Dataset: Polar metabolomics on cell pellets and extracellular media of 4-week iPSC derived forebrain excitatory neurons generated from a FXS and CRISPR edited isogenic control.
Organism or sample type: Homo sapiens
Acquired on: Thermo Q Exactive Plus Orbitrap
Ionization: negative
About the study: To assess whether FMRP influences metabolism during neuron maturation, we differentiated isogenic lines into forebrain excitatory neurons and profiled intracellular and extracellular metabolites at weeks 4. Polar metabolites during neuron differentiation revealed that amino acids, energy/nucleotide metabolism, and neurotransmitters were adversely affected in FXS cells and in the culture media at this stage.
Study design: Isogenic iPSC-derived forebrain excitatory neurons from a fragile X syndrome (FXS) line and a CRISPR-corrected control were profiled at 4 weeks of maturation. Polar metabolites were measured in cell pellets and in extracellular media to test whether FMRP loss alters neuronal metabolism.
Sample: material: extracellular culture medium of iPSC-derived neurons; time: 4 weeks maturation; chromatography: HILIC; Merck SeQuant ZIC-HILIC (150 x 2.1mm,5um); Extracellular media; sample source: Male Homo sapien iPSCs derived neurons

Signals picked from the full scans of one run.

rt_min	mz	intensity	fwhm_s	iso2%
7.69	233.924	5.2e4	17	-
7.71	158.043	3.6e5	19	-
7.71	170.996	2.3e5	32	-
7.71	265.148	1.4e5	23	-
7.71	140.032	1.2e5	17	-
7.71	400.119	1.1e5	12	10
7.71	238.128	7.8e4	25	-
7.71	313.999	5.3e4	7	-
7.71	317.050	5.3e4	7	-
7.71	238.010	5.3e4	14	-
7.73	300.002	2.2e5	11	-
7.73	293.016	2.2e5	10	-
7.73	222.024	1.4e5	10	-
7.73	308.116	9.5e4	9	-
7.73	297.047	7.5e4	14	-
7.74	519.178	1.2e5	9	15
7.74	416.107	6.1e4	9	-
7.74	563.155	5.3e4	11	-
7.76	378.137	2.1e5	9	10
7.76	369.994	2.1e5	13	-
7.76	119.047	2.0e5	13	-
7.76	193.065	1.9e5	10	-
7.76	294.014	1.4e5	13	-
7.76	140.071	1.2e5	36	-
7.76	297.153	1.2e5	20	-
7.76	249.090	1.1e5	3	-
7.76	122.063	1.0e5	10	-
7.76	144.019	1.0e5	22	-
7.76	234.100	8.7e4	8	-
7.76	187.081	8.7e4	22	-
7.76	103.998	8.4e4	14	-
7.76	238.073	7.8e4	4	-
7.76	139.061	7.8e4	19	-
7.76	221.068	7.2e4	4	-
7.76	240.100	6.9e4	4	-
7.76	361.142	6.9e4	13	-
7.76	260.080	6.8e4	11	-
7.76	194.057	6.7e4	7	-
7.76	406.903	6.6e4	10	-
7.76	248.115	6.4e4	4	-
7.76	284.127	6.4e4	4	-
7.76	206.068	6.3e4	9	-
7.76	283.132	6.2e4	4	-
7.76	192.088	5.9e4	7	-
7.76	535.155	5.9e4	10	-
7.76	309.122	5.6e4	4	-
7.76	245.115	5.6e4	13	-
7.76	226.085	5.6e4	9	-
7.76	282.076	5.3e4	9	-
7.76	412.088	5.2e4	9	-
7.76	275.066	2.4e5	9	4
7.76	245.095	1.9e5	7	-
7.76	682.215	5.2e4	10	-
7.78	460.168	3.2e5	10	3
7.78	422.114	1.7e5	12	-
7.78	541.175	1.6e5	9	-
7.78	135.038	9.4e4	16	-
7.78	137.054	8.5e4	23	-
7.78	123.030	8.5e4	22	-
7.78	275.057	8.2e4	14	-
7.78	351.983	8.2e4	11	-
7.78	394.115	8.1e4	10	-
7.78	146.965	7.3e4	7	-
7.78	138.019	7.0e4	22	-
7.78	299.006	6.8e4	10	-
7.78	131.070	6.7e4	10	-
7.78	318.013	6.6e4	9	-
7.78	77.968	6.3e4	6	-
7.78	441.043	5.2e4	10	-
7.81	117.020	2.3e5	6	-
7.81	259.079	2.2e5	14	-
7.81	329.139	1.1e5	11	-
7.81	139.984	6.7e4	6	-
7.83	146.046	1.3e5	6	-
7.83	227.068	1.1e5	4	-
7.83	174.041	1.0e5	6	-
7.83	164.057	9.7e4	9	-
7.83	168.041	9.0e4	7	-
7.83	119.035	8.5e4	13	-
7.83	253.121	8.3e4	4	-
7.83	180.041	7.9e4	6	-
7.83	122.054	7.8e4	11	-
7.83	245.079	7.2e4	4	-
7.83	84.019	7.0e4	9	-
7.83	168.077	6.7e4	14	-
7.83	254.116	6.6e4	4	-
7.83	263.105	6.4e4	16	-
7.83	265.084	6.3e4	4	-
7.83	236.094	6.2e4	4	-
7.83	225.078	5.5e4	4	-
7.83	272.116	5.3e4	4	-
7.83	290.089	1.4e5	9	-
7.85	271.091	3.7e5	7	-
7.85	180.025	1.2e5	10	-
7.85	158.030	1.1e5	20	-
7.85	304.017	1.0e5	9	-
7.85	271.102	6.3e4	6	-
7.86	436.143	5.3e4	7	-
7.88	154.054	1.4e5	7	-
7.88	317.085	1.1e5	9	-
7.88	135.970	9.4e4	50	-
7.88	154.086	8.7e4	49	-
7.88	245.997	6.6e4	7	-
7.88	239.040	2.4e5	16	-
7.88	256.096	7.4e4	16	-
7.90	171.006	2.0e5	9	-
7.90	328.028	1.9e5	13	4
7.90	307.103	1.8e5	7	-
7.90	123.044	9.7e4	42	-
7.90	151.039	6.9e4	14	-
7.90	185.111	6.8e4	21	-
7.90	185.118	6.7e4	13	-
7.90	227.107	6.2e4	15	-
7.90	293.074	5.3e4	7	-
7.90	135.011	5.2e4	7	-
7.92	154.068	1.8e5	21	-
7.92	80.010	8.4e4	14	-
7.92	103.998	7.8e4	23	-
7.92	78.966	6.0e4	9	-
7.92	339.067	5.8e4	9	-
7.93	309.132	7.6e4	14	-
7.95	318.096	7.9e4	10	-
7.95	172.097	5.8e4	9	-
7.95	109.076	5.7e4	11	-
7.95	82.945	5.7e4	7	-
7.97	110.071	3.3e5	30	-
7.97	192.017	8.1e4	10	-
7.97	334.126	5.5e4	7	-
7.98	353.096	1.1e5	10	-
8.00	155.058	2.7e5	24	-
8.00	365.052	2.6e5	19	-
8.00	216.036	2.4e5	11	-
8.00	173.957	1.4e5	9	-
8.00	282.009	9.7e4	9	-
8.00	375.078	7.4e4	7	-
8.00	194.042	6.6e4	9	-
8.00	366.049	6.5e4	10	-
8.02	117.019	2.2e5	7	-
8.02	162.959	1.1e5	11	-
8.02	74.992	1.0e5	32	-
8.02	187.081	9.3e4	11	-
8.02	119.035	8.1e4	9	-
8.02	182.056	6.3e4	9	-
8.02	228.990	5.6e4	11	-
8.02	154.123	5.3e4	9	-
8.04	160.081	1.9e5	23	-
8.04	227.992	1.1e5	19	-
8.04	155.045	1.0e5	24	-
8.04	189.041	1.0e5	11	-
8.04	186.067	9.8e4	13	-
8.04	367.047	9.6e4	17	-
8.04	108.032	8.5e4	10	-
8.04	146.046	8.4e4	11	-
8.04	84.027	8.1e4	11	-
8.04	215.068	7.8e4	13	-
8.04	180.041	7.5e4	11	-
8.04	123.038	7.4e4	9	-
8.04	158.060	7.4e4	13	-
8.04	135.038	7.2e4	14	-
8.04	164.057	6.3e4	6	-
8.04	125.023	6.3e4	10	-
8.04	163.070	5.4e4	9	-
8.04	224.058	5.4e4	4	-
8.04	206.068	5.3e4	13	-
8.07	237.090	3.6e5	7	-
8.07	143.036	1.3e5	10	-
8.07	286.102	1.1e5	4	-
8.07	119.043	9.6e4	11	-
8.07	213.186	9.3e4	47	-
8.07	181.051	8.4e4	16	-
8.07	152.082	7.4e4	19	-
8.07	134.054	6.5e4	13	-
8.07	198.042	5.9e4	6	-
8.07	176.065	5.8e4	6	-
8.07	265.085	5.7e4	9	-
8.07	377.086	5.5e4	4	-
8.07	192.089	5.4e4	6	-
8.07	346.056	5.4e4	9	-
8.07	344.096	9.6e4	9	-
8.09	207.036	1.9e5	23	-
8.09	109.076	7.2e4	6	-
8.09	217.084	7.1e4	17	-
8.09	273.009	7.1e4	6	-
8.09	338.088	5.9e4	13	-
8.09	123.066	5.8e4	10	-
8.12	165.018	1.4e5	17	-
8.12	357.077	9.0e4	14	-
8.12	168.014	8.7e4	9	-
8.12	370.087	7.0e4	12	-
8.12	165.066	6.0e4	20	-
8.12	276.064	5.6e4	7	-
8.12	186.042	5.6e4	9	-
8.14	163.024	1.3e5	11	-
8.14	71.012	1.2e5	22	-
8.14	131.044	1.0e5	14	-
8.14	291.131	9.9e4	7	-
8.14	99.055	9.6e4	20	-
8.14	468.171	7.9e4	11	-
8.14	131.060	6.9e4	13	-
8.14	230.039	1.7e5	11	-
8.14	490.166	1.2e5	10	-
8.14	356.052	5.7e4	13	-
8.16	319.027	3.9e5	14	-
8.16	146.058	2.6e5	10	-
8.16	103.002	2.6e5	11	-
8.16	361.087	2.6e5	9	-
8.16	101.071	2.2e5	11	-
8.16	72.992	1.9e5	14	-
8.16	157.013	1.1e5	7	-
8.16	84.044	9.2e4	53	-
8.16	292.059	9.1e4	9	-
8.16	300.132	7.5e4	10	-
8.16	374.987	7.3e4	9	-
8.16	228.205	7.3e4	10	-
8.16	158.126	7.3e4	27	-
8.16	192.066	6.7e4	6	-
8.16	475.148	6.7e4	9	-
8.16	503.148	6.6e4	11	-
8.16	99.008	5.9e4	9	-
8.16	172.097	5.6e4	6	-
8.16	497.140	5.4e4	9	-
8.17	459.170	1.6e5	7	-
8.17	649.217	1.1e5	7	-
8.19	481.165	3.8e5	7	3
8.19	297.009	1.9e5	9	-
8.19	329.087	1.6e5	9	-
8.19	183.017	8.7e4	13	-
8.19	356.150	8.3e4	10	-
8.19	164.115	7.6e4	13	-
8.19	265.021	6.9e4	9	-
8.19	627.222	6.8e4	7	19
8.19	227.108	6.4e4	6	-
8.19	151.039	6.1e4	7	-
8.19	170.081	6.0e4	6	-
8.19	133.013	5.7e4	6	-
8.21	335.095	2.3e5	13	-
8.21	466.124	1.2e5	7	-
8.24	111.008	5.7e4	9	-
8.24	535.152	1.5e5	9	-
8.26	299.098	3.6e5	10	-
8.26	147.030	2.9e5	9	-
8.26	155.035	2.7e5	10	-
8.26	158.035	2.6e5	16	-
8.26	118.004	1.9e5	7	-
8.26	176.046	1.7e5	6	-
8.26	223.074	1.7e5	7	-
8.26	253.085	1.5e5	9	-
8.26	144.019	1.5e5	9	-
8.26	207.088	1.4e5	7	-
8.26	227.105	1.3e5	6	-
8.26	119.035	1.1e5	12	-
8.26	186.042	1.1e5	7	-
8.26	149.071	1.1e5	30	-
8.26	215.068	1.1e5	14	-
8.26	181.051	1.0e5	22	-
8.26	227.068	1.0e5	6	-
8.26	231.100	9.8e4	7	-
8.26	168.041	9.5e4	20	-
8.26	187.081	9.4e4	20	-
8.26	164.057	9.4e4	16	-
8.26	160.070	9.2e4	9	-
8.26	149.082	9.2e4	32	-
8.26	206.068	8.9e4	14	-
8.26	123.067	8.8e4	17	-
8.26	109.003	8.7e4	6	-
8.26	285.111	8.6e4	5	-
8.26	123.038	8.4e4	7	-
8.26	280.096	8.4e4	6	-
8.26	129.045	7.8e4	7	-
8.26	242.068	7.8e4	4	-
8.26	107.060	7.6e4	29	-
8.26	192.089	7.6e4	14	-
8.26	221.068	7.4e4	7	-
8.26	226.085	7.1e4	9	-
8.26	244.120	7.0e4	10	-
8.26	145.040	6.9e4	10	-
8.26	241.121	6.3e4	6	-
8.26	245.079	6.1e4	4	-
8.26	256.095	6.1e4	9	-
8.26	276.101	5.9e4	10	-
8.26	254.116	5.6e4	4	-
8.26	226.093	5.6e4	4	-
8.26	261.111	5.4e4	4	-
8.26	509.161	1.3e5	9	-
8.26	270.111	6.2e4	13	-
8.28	114.018	3.5e5	34	-
8.28	143.036	1.7e5	16	-
8.28	232.084	1.7e5	8	-
8.28	189.041	1.5e5	9	-
8.28	174.041	1.0e5	7	-
8.28	188.082	9.8e4	17	-
8.28	215.057	9.7e4	16	-
8.28	195.067	9.6e4	10	-
8.28	178.073	9.2e4	20	-
8.28	259.095	8.8e4	9	-
8.28	268.096	8.7e4	9	-
8.28	180.041	8.6e4	6	-
8.28	152.082	8.6e4	22	-
8.28	164.065	8.3e4	27	-
8.28	214.109	8.2e4	9	-
8.28	239.069	8.0e4	11	-
8.28	281.116	8.0e4	10	-
8.28	197.058	7.9e4	16	-
8.28	296.127	7.9e4	7	-
8.28	227.093	7.7e4	7	-
8.28	238.073	7.6e4	7	-
8.28	171.030	7.6e4	6	-
8.28	256.084	7.4e4	4	-
8.28	168.077	6.9e4	14	-
8.28	238.109	6.7e4	6	-
8.28	92.013	6.6e4	23	-
8.28	188.046	6.5e4	14	-
8.28	175.098	6.4e4	9	-
8.28	197.046	5.7e4	7	-
8.28	163.070	5.7e4	9	-
8.31	99.044	1.0e5	17	-
8.31	562.219	8.7e4	10	-
8.31	106.048	8.5e4	22	-
8.31	460.170	7.2e4	17	-
8.31	238.085	7.2e4	9	-
8.31	140.071	6.8e4	24	-
8.31	285.082	6.7e4	6	-
8.31	235.074	6.6e4	11	-
8.31	256.121	5.9e4	6	-
8.31	305.012	5.9e4	7	-
8.31	252.090	5.8e4	4	-
8.31	225.034	5.8e4	10	-
8.33	134.046	3.3e5	72	-
8.33	363.091	2.9e5	10	-
8.33	308.098	2.2e5	9	-
8.33	273.009	9.5e4	7	-
8.33	125.023	7.2e4	17	-
8.33	103.998	5.8e4	6	-
8.34	377.086	3.1e5	11	35
8.34	385.073	6.3e4	9	-
8.35	198.954	6.9e4	16	-
8.35	127.014	5.8e4	20	-
8.38	331.114	2.8e5	27	-
8.38	227.108	6.7e4	7	-
8.38	96.984	6.0e4	6	-
8.38	78.966	6.0e4	13	-
8.38	292.017	5.2e4	12	-
8.40	216.036	1.4e5	16	-
8.40	174.954	1.2e5	17	-
8.40	176.065	8.4e4	9	-
8.40	116.927	8.2e4	17	-
8.40	106.036	7.8e4	14	-
8.40	155.946	7.5e4	10	-
8.40	80.010	7.5e4	13	-
8.40	180.957	7.1e4	7	-
8.40	180.041	7.1e4	10	-
8.40	139.061	6.9e4	16	-
8.40	165.066	6.7e4	9	-
8.40	194.939	6.6e4	10	-
8.40	99.055	6.2e4	13	-
8.40	194.905	6.0e4	12	-
8.40	131.070	5.8e4	12	-
8.40	83.032	5.6e4	7	-
8.43	117.020	2.2e5	9	-
8.43	173.957	2.2e5	16	-
8.43	162.959	2.1e5	12	-
8.43	217.084	9.7e4	13	-
8.43	228.932	8.7e4	9	-
8.43	122.966	8.1e4	10	-
8.43	208.934	7.8e4	13	-
8.43	265.084	7.7e4	16	-
8.43	106.043	7.4e4	7	-
8.43	194.057	6.7e4	13	-
8.43	134.054	6.7e4	6	-
8.43	221.068	5.7e4	4	-
8.43	208.062	5.4e4	6	-
8.45	345.142	1.9e5	9	-
8.45	84.019	9.8e4	20	-
8.45	109.003	8.2e4	10	-
8.45	282.009	6.1e4	10	-
8.45	124.059	5.8e4	6	-
8.48	258.921	6.8e4	14	-
8.48	77.968	6.5e4	13	-
8.48	233.924	5.3e4	10	-
8.48	170.081	5.3e4	10	-
8.50	272.087	1.2e5	13	-
8.50	245.075	1.0e5	7	-
8.50	185.111	6.7e4	17	-
8.50	293.022	5.8e4	14	-
8.50	231.981	9.5e4	17	-
8.52	279.000	1.1e5	10	-
8.52	447.156	7.9e4	12	-
8.52	154.068	7.8e4	6	-
8.52	286.115	6.0e4	10	-
8.52	99.007	5.6e4	6	-
8.52	337.968	5.4e4	10	-
8.53	275.024	1.0e5	12	-
8.55	144.027	2.8e5	16	-
8.55	253.042	2.5e5	9	-
8.55	380.067	8.3e4	7	-
8.55	154.056	6.7e4	6	-
8.55	293.079	5.2e4	12	-
8.57	146.045	4.0e5	9	-
8.57	72.008	3.5e5	12	-
8.57	189.012	2.0e5	12	-
